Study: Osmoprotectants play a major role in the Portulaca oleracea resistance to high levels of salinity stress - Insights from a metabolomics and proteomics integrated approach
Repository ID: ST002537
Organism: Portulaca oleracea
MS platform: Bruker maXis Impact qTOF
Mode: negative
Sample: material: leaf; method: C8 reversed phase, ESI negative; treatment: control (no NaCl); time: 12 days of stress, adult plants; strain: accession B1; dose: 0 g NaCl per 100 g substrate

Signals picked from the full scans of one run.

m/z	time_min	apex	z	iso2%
616.8	0.85	1.0e3	-	-
432.9	0.85	1.0e3	-	-
235.9	0.85	9.1e2	-	-
366.9	0.85	8.6e2	-	-
129.0	0.85	1.4e4	-	-
296.9	0.85	7.0e3	-	-
364.9	0.85	4.8e3	-	-
280.9	0.85	4.3e3	-	-
548.8	0.85	2.5e3	-	-
298.9	0.85	1.3e3	-	-
632.7	0.85	1.0e3	-	-
516.8	0.85	1.0e3	-	-
380.8	0.86	4.6e3	-	-
464.8	0.86	2.4e3	-	-
207.0	0.88	8.2e2	-	-
225.1	0.91	3.1e3	-	-
179.1	0.91	2.0e3	-	-
341.1	0.92	9.4e2	-	-
132.0	0.92	4.1e3	-	-
88.0	0.92	1.2e3	-	-
333.1	0.93	2.0e4	1	-
330.9	0.93	1.0e3	-	-
439.1	0.93	9.7e2	-	-
259.0	0.93	6.3e3	-	-
412.9	0.93	8.3e2	-	-
97.0	0.94	6.4e4	-	-
79.0	0.94	4.4e4	-	-
357.0	0.94	3.3e3	-	-
431.0	0.94	2.4e3	-	-
529.0	0.94	1.3e3	-	-
194.9	0.95	1.5e4	-	-
292.9	0.95	1.4e4	-	-
390.9	0.95	5.7e3	-	-
176.9	0.95	4.3e3	-	-
488.9	0.95	3.2e3	-	-
455.0	0.95	1.6e3	-	-
586.9	0.95	1.1e3	-	-
337.9	0.97	1.3e3	-	-
89.0	0.97	1.0e5	-	-
187.0	0.98	1.1e4	-	-
183.9	0.98	6.6e2	-	-
195.0	0.98	2.0e3	-	-
202.9	0.98	1.1e3	-	-
185.0	1.00	3.7e3	-	-
426.1	1.00	8.8e2	-	-
99.0	1.00	8.5e2	-	-
119.9	1.00	8.3e2	-	-
89.0	1.00	1.6e5	1	1
231.9	1.00	4.5e3	-	-
277.0	1.00	4.0e3	-	-
291.1	1.00	3.4e3	-	-
427.1	1.00	2.4e3	-	-
307.0	1.00	1.8e3	-	-
276.0	1.00	1.2e3	-	-
133.0	1.00	1.2e3	-	-
290.1	1.00	1.1e3	-	-
103.9	1.00	9.5e2	-	-
187.9	1.01	2.5e3	-	-
355.1	1.01	1.7e3	-	-
235.0	1.01	1.0e3	-	-
215.0	1.01	8.4e2	-	-
397.1	1.01	2.8e3	-	-
87.9	1.02	6.3e3	-	-
295.0	1.02	1.7e3	-	-
351.9	1.02	1.4e3	-	-
396.1	1.02	7.9e2	-	-
209.0	1.02	5.8e4	1	2
85.0	1.02	2.3e3	-	-
419.1	1.02	1.3e3	-	-
232.9	1.02	7.3e2	-	-
191.0	1.03	5.2e3	-	-
245.0	1.03	8.4e3	-	-
179.1	1.04	3.1e3	-	-
165.0	1.04	1.3e3	-	-
89.0	1.05	2.6e3	-	-
149.0	1.05	7.6e2	-	-
237.1	1.05	6.8e2	-	-
223.0	1.07	1.7e3	-	-
517.1	1.08	1.1e3	-	-
355.1	1.09	1.1e3	-	-
457.1	1.09	1.0e3	-	-
129.0	1.13	1.3e3	-	-
221.0	1.13	1.0e3	-	-
111.0	1.16	5.9e2	-	-
105.0	1.17	1.2e3	-	-
565.0	1.18	2.9e3	-	-
179.1	1.18	1.3e3	-	-
283.1	1.19	4.1e3	-	-
377.1	1.19	1.1e3	-	-
484.0	1.19	1.1e3	-	-
113.0	1.19	1.1e3	-	-
403.1	1.19	7.1e2	-	-
341.1	1.20	5.5e4	1	2
313.1	1.20	5.6e3	-	-
683.2	1.20	2.6e3	-	-
387.1	1.21	1.6e4	1	-
431.1	1.21	8.7e3	1	-
515.1	1.21	2.1e3	-	-
439.1	1.21	1.5e3	-	-
223.0	1.22	8.4e2	-	-
173.0	1.23	2.0e3	-	-
111.0	1.23	5.6e2	-	-
149.0	1.26	1.8e3	-	-
113.0	1.33	5.8e2	-	-
439.1	1.33	1.1e3	-	-
388.1	1.36	6.5e2	-	-
289.0	1.42	1.7e3	-	-
321.0	1.44	8.4e2	-	-
89.0	1.44	2.5e3	-	-
319.9	1.44	1.3e3	-	-
275.0	1.44	8.7e2	-	-
133.0	1.46	8.1e4	1	1
115.0	1.46	2.6e4	1	-
87.0	1.46	1.1e3	-	-
191.0	1.51	6.9e3	1	-
173.0	1.51	2.1e3	-	-
111.0	1.51	9.1e2	-	-
549.2	1.58	1.0e3	-	-
281.1	1.63	1.6e3	-	-
503.2	1.69	1.1e3	-	-
173.0	1.70	7.2e2	-	-
549.2	1.70	1.8e3	-	-
89.0	1.74	7.4e2	-	-
101.0	1.75	1.1e3	-	-
97.0	1.75	8.8e2	-	-
145.0	1.76	1.7e3	-	-
89.0	1.88	5.8e2	-	-
297.1	1.92	7.7e2	-	-
603.2	1.96	7.2e2	-	-
267.1	2.15	6.6e2	-	-
337.1	2.39	7.5e2	-	-
405.0	2.52	4.2e3	-	-
101.0	2.52	9.5e2	-	-
437.0	2.54	1.1e3	-	-
407.0	2.54	7.2e2	-	-
191.0	2.56	1.4e5	1	1
383.0	2.56	1.2e3	-	-
111.0	2.56	5.8e4	1	-
87.0	2.56	1.1e4	-	-
173.0	2.56	6.2e3	-	-
85.0	2.56	6.1e3	-	-
405.0	2.57	4.4e3	-	-
131.0	2.57	2.1e3	-	-
129.0	2.58	6.1e3	-	-
147.0	2.58	8.6e2	-	-
155.0	2.58	6.8e2	-	-
436.0	2.59	4.5e3	-	-
421.0	2.59	9.7e2	-	-
97.0	2.74	6.7e2	-	-
203.0	2.78	7.0e3	1	-
297.1	2.83	1.0e3	-	-
97.0	2.95	5.4e2	-	-
191.0	3.50	5.9e2	-	-
147.0	3.55	7.9e2	-	-
166.1	3.64	9.0e2	-	-
113.0	4.07	5.8e2	-	-
113.0	4.40	5.0e2	-	-
113.0	4.74	6.7e2	-	-
113.0	5.01	6.0e2	-	-
513.1	5.07	1.4e3	-	-
645.2	5.33	1.1e3	-	-
113.0	5.41	6.8e2	-	-
329.1	5.60	6.6e2	-	-
645.2	5.67	1.0e3	-	-
309.1	5.75	9.0e2	-	-
113.0	5.81	7.7e2	-	-
301.1	5.82	6.0e2	-	-
401.1	5.87	8.6e2	-	-
301.1	5.96	1.7e3	-	-
209.0	5.96	9.6e2	-	-
777.2	5.96	8.2e2	-	-
113.0	6.17	8.1e2	-	-
409.0	6.22	8.1e2	-	-
477.2	6.30	6.5e2	-	-
503.1	6.31	1.8e3	-	-
293.1	6.33	8.0e2	-	-
315.1	6.34	2.2e3	-	-
218.1	6.36	9.7e2	-	-
477.2	6.38	1.6e3	-	-
291.1	6.38	6.4e2	-	-
401.1	6.40	8.9e2	-	-
331.1	6.42	1.6e3	-	-
620.2	6.42	4.9e3	1	-
209.0	6.43	1.7e3	-	-
371.1	6.44	2.6e3	-	-
329.1	6.45	1.0e3	-	-
293.1	6.48	1.5e3	-	-
153.1	6.48	1.5e3	-	-
383.1	6.51	1.7e3	-	-
351.1	6.52	4.2e3	-	-
353.1	6.52	1.5e3	-	-
329.1	6.52	7.4e2	-	-
653.2	6.53	1.6e3	1	-
413.1	6.53	6.6e2	-	-
315.1	6.53	2.2e5	1	2
631.2	6.53	4.4e4	1	6
352.1	6.53	9.8e2	-	-
361.1	6.54	1.6e3	-	-
313.1	6.56	7.8e2	-	-
113.0	6.57	9.1e2	-	-
355.1	6.58	1.0e3	-	-
209.0	6.59	1.2e3	-	-
293.1	6.59	5.9e2	-	-
371.1	6.62	4.0e3	1	-
209.0	6.63	4.0e3	-	-
329.1	6.63	8.8e2	-	-
393.0	6.64	7.0e2	-	-
191.0	6.66	8.1e2	-	-
165.0	6.67	7.6e2	-	-
503.1	6.76	8.8e2	-	-
409.2	6.81	2.9e3	-	-
336.1	6.82	2.0e3	-	-
341.1	6.86	6.1e3	1	-
179.0	6.87	2.5e3	-	-
355.1	6.89	1.1e3	-	-
203.1	6.92	1.6e3	-	-
191.0	6.94	6.8e2	-	-
371.1	6.94	8.6e2	-	-
209.0	6.96	1.2e3	-	-
191.0	6.98	9.4e2	-	-
409.2	6.99	1.6e3	-	-
355.1	7.01	1.7e3	-	-
299.1	7.01	2.2e3	-	-
345.1	7.02	1.4e3	-	-
341.1	7.03	2.2e3	-	-
285.1	7.05	3.4e3	-	-
447.2	7.08	1.3e3	-	-
113.0	7.17	9.5e2	-	-
191.0	7.19	1.5e3	-	-
355.1	7.22	1.2e3	-	-
209.0	7.25	2.7e3	-	-
377.0	7.25	9.0e2	-	-
355.1	7.26	5.0e3	1	-
385.1	7.34	8.4e2	-	-
357.1	7.35	1.2e3	-	-
341.1	7.38	2.7e3	-	-
439.2	7.40	9.8e2	-	-
401.2	7.42	1.9e3	-	-
437.2	7.42	1.4e3	-	-
415.2	7.43	7.2e3	1	-
447.2	7.43	1.2e3	-	-
191.1	7.44	8.8e2	-	-
353.1	7.44	1.3e3	-	-
325.1	7.48	6.0e2	-	-
385.1	7.48	1.5e3	-	-
355.1	7.50	1.8e3	-	-
209.0	7.52	6.9e2	-	-
399.2	7.54	1.3e3	-	-
304.1	7.55	4.1e3	1	-
207.1	7.55	1.6e4	1	6
348.1	7.55	1.2e4	1	-
416.1	7.55	1.4e3	-	-
697.2	7.55	7.9e2	-	-
387.2	7.58	7.7e3	-	-
351.1	7.58	1.2e3	-	-
191.0	7.63	9.8e2	-	-
209.0	7.64	9.3e2	-	-
355.1	7.68	3.6e3	-	-
356.1	7.69	1.7e3	-	-
193.1	7.70	2.7e3	-	-
355.1	7.71	1.1e4	-	-
433.2	7.71	4.0e3	1	-
387.2	7.75	1.2e4	1	-
391.2	7.75	1.3e3	-	-
431.2	7.76	4.7e3	1	-
349.1	7.76	6.0e2	-	-
341.1	7.79	3.1e3	-	-
385.1	7.81	8.2e2	-	-
165.0	7.84	2.2e3	-	-
121.0	7.84	1.4e3	-	-
501.6	7.84	1.6e3	-	-
502.1	7.84	9.9e2	-	-
391.2	7.84	7.4e2	-	-
431.2	7.87	1.5e3	-	-
431.2	7.90	2.5e3	1	-
389.2	7.92	1.4e3	-	-
639.2	7.94	1.8e3	1	-
415.2	7.98	3.8e3	1	-
351.1	7.99	4.6e3	1	-
307.1	8.01	2.2e3	-	-
365.1	8.03	6.9e2	-	-
433.2	8.03	2.6e3	-	-
431.2	8.05	1.2e3	-	-
387.2	8.06	6.8e3	1	-
361.1	8.09	8.4e2	-	-
494.1	8.10	1.6e3	-	-
391.1	8.10	1.2e3	-	-
373.1	8.10	1.0e3	-	-
493.6	8.10	2.3e3	1	-
508.6	8.15	1.8e3	-	-
509.1	8.15	1.0e3	-	-
415.2	8.24	1.5e3	-	-
371.1	8.28	1.1e3	-	-
591.2	8.28	8.2e2	-	-
431.2	8.39	2.3e3	-	-
365.1	8.39	4.1e3	1	-
377.2	8.39	1.9e3	-	-
501.1	8.41	1.9e3	-	-
1002.3	8.42	1.1e3	1	-
500.6	8.43	3.3e3	1	-
477.1	8.51	9.6e2	-	-
385.1	8.55	8.8e2	-	-
500.6	8.59	5.7e2	-	-
363.1	8.60	1.4e3	-	-
449.2	8.60	1.2e3	-	-
596.7	8.61	7.6e2	-	-
401.2	8.66	2.2e3	1	-
385.1	8.67	8.2e2	-	-
311.1	8.67	9.1e2	-	-
840.2	8.69	7.3e2	-	-
591.2	8.71	5.9e2	-	-
581.7	8.77	7.6e2	-	-
581.2	8.78	1.2e3	-	-
477.1	8.81	1.9e3	-	-
405.2	8.81	9.3e2	-	-
399.2	8.83	3.9e4	1	3
467.2	8.84	1.2e3	-	-
581.7	8.85	5.4e2	-	-
373.1	8.88	7.2e2	-	-
521.2	8.91	1.8e3	-	-
356.2	8.92	8.7e2	-	-
249.1	8.96	8.6e2	-	-
291.1	8.97	1.1e3	-	-
377.1	8.97	1.5e3	-	-
502.3	9.01	6.2e2	-	-
373.2	9.05	8.2e2	-	-
588.7	9.10	1.3e3	-	-
354.2	9.17	1.1e4	1	-
373.1	9.17	2.4e3	-	-
429.2	9.20	2.4e3	-	-
577.2	9.44	1.5e3	-	-
431.2	9.51	2.6e3	-	-
431.2	9.54	6.0e3	1	-
187.1	9.61	9.7e2	-	-
259.1	9.65	7.4e2	-	-
340.2	9.70	1.5e3	-	-
459.3	9.83	2.4e3	-	-
221.1	9.84	1.7e3	-	-
340.2	9.89	1.4e3	-	-
469.2	9.89	6.6e2	-	-
373.2	9.92	1.1e3	-	-
691.3	9.94	7.4e2	-	-
338.2	10.01	1.2e4	1	-
406.2	10.01	6.8e2	-	-
163.1	10.23	1.4e3	-	-
563.2	10.25	6.8e2	-	-
561.2	10.28	5.7e3	1	-
487.3	10.54	1.3e3	-	-
554.3	10.57	8.1e2	-	-
486.3	10.58	1.3e4	1	5
235.9	10.61	6.2e2	-	-
235.9	10.91	6.0e2	-	-
575.2	10.97	1.3e3	-	-
576.2	11.00	5.4e2	-	-
235.9	11.06	6.9e2	-	-
116.9	11.09	7.5e2	-	-
441.2	11.17	1.7e3	-	-
235.9	11.19	7.5e2	-	-
357.2	11.26	2.9e3	-	-
331.1	11.26	5.6e2	-	-
575.2	11.26	6.7e2	-	-
393.2	11.27	1.2e3	-	-
315.2	11.28	1.1e3	-	-
425.2	11.28	9.0e2	-	-
190.9	11.40	5.2e2	-	-
235.9	11.40	8.2e2	-	-
338.2	11.47	2.6e3	1	-
325.2	11.51	6.3e2	-	-
175.0	11.53	5.9e2	-	-
235.9	11.56	6.0e2	-	-
242.2	11.60	2.8e3	-	-
235.9	11.83	8.0e2	-	-
190.9	12.15	6.1e2	-	-
190.9	12.19	5.7e2	-	-
297.2	12.26	1.6e3	-	-
175.0	12.28	7.3e2	-	-
235.9	12.29	7.8e2	-	-
441.2	12.37	2.4e3	1	-
190.9	12.39	6.0e2	-	-
175.0	12.40	5.9e2	-	-
190.9	12.45	7.0e2	-	-
235.9	12.48	8.8e2	-	-
221.1	12.55	5.8e2	-	-
235.9	12.61	5.6e2	-	-
190.9	12.64	7.2e2	-	-
235.9	12.71	5.9e2	-	-
190.9	12.77	7.9e2	-	-
297.2	12.80	9.5e2	-	-
146.9	12.84	5.2e2	-	-
144.9	12.86	6.4e2	-	-
144.9	12.93	6.5e2	-	-
175.0	12.93	5.9e2	-	-
190.9	13.00	9.0e2	-	-
144.9	13.09	8.8e2	-	-
117.9	13.19	7.0e2	-	-
421.1	13.21	7.2e2	-	-
321.1	13.24	3.4e4	1	-
389.1	13.24	2.1e3	-	-
117.9	13.24	7.4e2	-	-
165.0	13.24	6.4e2	-	-
